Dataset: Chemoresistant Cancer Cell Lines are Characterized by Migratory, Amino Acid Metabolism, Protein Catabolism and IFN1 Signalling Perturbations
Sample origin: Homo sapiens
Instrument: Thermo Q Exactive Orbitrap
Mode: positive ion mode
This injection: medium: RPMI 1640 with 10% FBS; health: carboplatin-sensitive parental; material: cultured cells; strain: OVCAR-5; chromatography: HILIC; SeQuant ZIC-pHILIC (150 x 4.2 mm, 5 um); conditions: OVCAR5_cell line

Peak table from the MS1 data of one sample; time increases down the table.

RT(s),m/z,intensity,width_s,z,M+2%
971,310.8869,2.0e6,14,-,-
971,1088.7355,2.0e6,14,-,-
971,306.8709,1.6e6,13,-,-
971,703.8186,1.2e6,15,-,-
971,646.8421,1.1e6,10,-,-
971,723.8273,1.0e6,15,-,-
971,880.7494,9.9e5,17,-,-
971,1112.7350,9.4e5,17,-,-
971,183.9749,8.2e5,12,-,-
971,536.8370,7.8e5,7,-,-
971,763.7955,7.6e5,12,-,-
971,891.7926,6.9e5,7,-,-
971,504.8054,6.0e5,15,-,-
972,354.8764,3.9e6,15,-,-
972,544.8253,2.3e6,13,-,-
972,920.7719,2.3e6,13,-,-
972,692.8262,1.8e6,11,-,-
972,1256.7010,1.4e6,13,-,-
972,416.8507,1.3e6,13,-,-
972,765.8175,1.1e6,14,-,-
972,730.8229,9.2e5,9,-,-
972,565.8902,9.0e5,50,-,-
972,661.8274,8.4e5,13,-,-
972,144.9363,7.2e5,16,-,-
972,966.7521,5.8e5,12,-,-
972,734.7621,5.8e5,7,-,-
973,563.8931,1.4e6,46,-,-
973,620.8176,1.0e6,10,-,-
973,780.8327,8.0e5,20,-,-
973,88.9790,6.2e5,24,-,-
973,186.9037,6.1e5,18,-,-
973,669.8275,6.0e5,10,-,-
974,372.0106,1.5e6,129,-,-
974,986.7620,1.2e6,19,-,-
974,1194.6975,1.1e6,17,-,-
974,807.8084,1.0e6,15,-,-
974,128.9152,9.5e5,16,-,-
974,226.9301,9.2e5,16,-,-
974,1196.7155,7.2e5,7,-,-
975,431.9348,9.4e5,53,-,-
